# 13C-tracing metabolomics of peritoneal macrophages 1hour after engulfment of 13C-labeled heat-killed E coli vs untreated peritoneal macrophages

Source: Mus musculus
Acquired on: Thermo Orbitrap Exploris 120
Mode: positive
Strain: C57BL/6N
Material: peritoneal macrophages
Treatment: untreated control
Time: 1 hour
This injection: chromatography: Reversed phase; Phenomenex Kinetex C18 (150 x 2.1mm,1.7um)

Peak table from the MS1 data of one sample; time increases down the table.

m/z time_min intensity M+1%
401.112 2.54 5.3e4 -
112.087 2.55 1.2e6 -
153.114 2.55 1.0e6 -
99.092 2.55 7.5e5 -
122.071 2.55 7.4e5 -
151.098 2.55 6.6e5 -
140.082 2.55 6.2e5 -
163.098 2.55 5.5e5 -
748.528 2.55 5.3e5 -
113.108 2.55 5.3e5 -
136.087 2.55 5.1e5 -
138.103 2.55 4.8e5 -
155.129 2.55 4.8e5 -
70.065 2.55 4.3e5 -
165.113 2.55 4.3e5 -
167.129 2.55 4.0e5 -
140.118 2.55 3.9e5 -
88.076 2.55 3.6e5 -
149.082 2.55 3.3e5 -
95.061 2.55 3.2e5 -
74.060 2.55 3.1e5 -
131.082 2.55 3.1e5 -
125.107 2.55 3.0e5 -
101.108 2.55 3.0e5 -
114.103 2.55 3.0e5 -
98.072 2.55 2.9e5 -
115.087 2.55 2.8e5 -
152.118 2.55 2.8e5 -
103.087 2.55 2.6e5 -
129.066 2.55 2.6e5 -
109.076 2.55 2.5e5 -
194.140 2.55 2.5e5 -
169.145 2.55 2.4e5 -
142.098 2.55 2.2e5 -
119.082 2.55 2.1e5 -
154.134 2.55 2.0e5 -
161.082 2.55 2.0e5 -
192.124 2.55 1.9e5 -
107.061 2.55 1.8e5 -
150.103 2.55 1.7e5 -
96.068 2.55 1.7e5 -
181.145 2.55 1.6e5 -
178.109 2.55 1.6e5 -
137.082 2.55 1.6e5 -
142.134 2.55 1.6e5 -
125.071 2.55 1.5e5 -
72.081 2.55 1.4e5 -
76.039 2.55 1.4e5 -
180.124 2.55 1.4e5 -
177.113 2.55 1.4e5 -
108.068 2.55 1.3e5 -
120.056 2.55 1.2e5 -
196.156 2.55 1.2e5 -
148.087 2.55 1.2e5 -
139.098 2.55 1.2e5 -
127.087 2.55 1.2e5 -
167.093 2.55 1.1e5 -
129.122 2.55 1.1e5 -
206.140 2.55 1.1e5 -
175.098 2.55 1.0e5 -
128.082 2.55 1.0e5 -
169.108 2.55 1.0e5 -
158.092 2.55 9.9e4 -
190.109 2.55 9.2e4 -
154.097 2.55 9.1e4 -
202.109 2.55 8.4e4 -
208.156 2.55 8.1e4 -
170.093 2.55 7.9e4 -
152.082 2.55 7.8e4 -
166.134 2.55 7.6e4 -
193.145 2.55 7.4e4 -
86.097 2.55 7.2e4 -
156.113 2.55 6.9e4 -
541.345 2.55 6.9e4 -
160.074 2.55 6.8e4 -
166.097 2.55 6.7e4 -
86.060 2.55 6.6e4 -
563.359 2.55 5.9e4 -
383.101 2.56 2.1e5 20
516.855 2.56 1.6e5 53
497.319 2.56 6.8e4 -
763.603 2.56 6.3e4 -
514.377 2.56 1.0e5 74
771.514 2.56 6.4e4 -
494.841 2.57 1.5e5 56
399.348 2.57 6.5e4 -
904.694 2.57 6.1e4 -
468.390 2.57 9.4e5 25
110.522 2.57 1.5e5 -
463.841 2.57 1.3e5 45
492.364 2.57 1.1e5 59
688.522 2.57 7.7e4 -
473.345 2.58 8.0e5 27
202.135 2.58 6.4e5 14
770.510 2.58 1.3e5 -
407.337 2.58 1.1e5 -
496.421 2.58 6.2e4 -
329.040 2.58 5.2e4 -
101.071 2.58 8.5e5 -
111.092 2.58 6.2e5 -
466.319 2.58 1.2e5 58
472.828 2.58 1.1e5 44
203.143 2.58 9.6e4 -
228.232 2.58 7.2e4 -
453.293 2.58 6.0e4 -
452.395 2.59 1.9e5 26
644.495 2.59 1.3e5 40
450.815 2.59 1.1e5 52
470.350 2.59 1.0e5 43
195.123 2.59 9.7e4 -
649.450 2.59 8.5e4 -
407.436 2.59 1.2e5 -
722.555 2.60 4.4e5 50
600.469 2.60 1.8e5 36
111.522 2.60 1.6e5 -
605.424 2.60 1.2e5 -
363.311 2.60 6.2e5 21
700.573 2.60 4.2e5 46
408.368 2.60 4.0e5 28
110.522 2.60 1.9e5 -
413.287 2.60 5.7e4 -
561.398 2.61 1.8e5 -
798.598 2.61 5.2e4 -
130.522 2.61 5.1e4 -
409.383 2.61 4.9e4 -
111.092 2.61 1.1e6 -
97.076 2.61 1.0e6 -
101.071 2.61 1.0e6 -
112.087 2.61 8.6e5 -
153.113 2.61 6.7e5 -
151.098 2.61 4.0e5 -
99.092 2.61 3.9e5 -
113.108 2.61 3.1e5 -
167.129 2.61 2.8e5 -
556.442 2.61 2.6e5 33
364.342 2.61 2.2e5 -
107.061 2.61 1.7e5 -
150.103 2.61 1.2e5 -
208.156 2.61 6.7e4 -
196.156 2.61 6.3e4 -
154.097 2.61 6.1e4 -
336.311 2.61 6.3e5 19
163.098 2.61 3.1e5 -
553.256 2.61 3.0e5 34
165.113 2.61 2.5e5 -
155.129 2.61 2.5e5 -
548.301 2.61 2.4e5 39
576.332 2.61 2.3e5 37
531.274 2.61 2.0e5 38
407.277 2.61 1.1e5 -
574.316 2.61 9.8e4 -
727.566 2.61 5.9e4 -
512.416 2.62 3.4e5 31
517.371 2.62 2.4e5 34
427.246 2.62 1.3e5 -
860.667 2.62 6.5e4 -
202.109 2.62 5.8e4 -
353.801 2.62 5.8e4 -
749.531 2.62 2.7e5 -
411.119 2.62 1.8e5 -
174.128 2.62 1.5e5 -
297.240 2.62 1.4e5 -
136.022 2.62 5.5e4 -
166.097 2.62 5.0e4 -
343.131 2.63 1.0e6 15
384.158 2.63 8.3e4 -
408.349 2.63 7.0e4 -
558.319 2.63 6.7e4 -
399.346 2.63 5.9e4 -
366.207 2.63 6.3e4 -
658.511 2.64 8.8e4 54
314.269 2.64 4.9e4 -
110.522 2.64 2.4e5 -
663.468 2.64 5.4e4 -
87.092 2.65 8.1e5 -
128.118 2.65 7.4e5 -
311.164 2.65 2.5e5 24
97.515 2.65 7.0e4 -
336.311 2.65 4.5e5 -
319.284 2.65 3.3e5 -
205.017 2.65 8.0e4 -
118.528 2.65 6.4e4 -
821.595 2.65 4.9e4 -
364.342 2.66 1.3e5 -
816.641 2.66 8.3e4 -
822.601 2.66 6.7e4 -
99.014 2.66 6.2e4 -
502.292 2.66 5.3e4 -
344.790 2.66 5.2e4 -
797.530 2.66 5.1e4 -
858.599 2.66 4.9e4 -
109.023 2.66 1.7e5 -
345.257 2.66 8.0e4 -
839.636 2.66 6.1e4 -
112.520 2.66 5.3e4 -
408.354 2.66 4.9e4 -
101.071 2.67 7.9e5 -
153.113 2.67 6.7e5 -
155.129 2.67 3.3e5 -
165.114 2.67 3.3e5 -
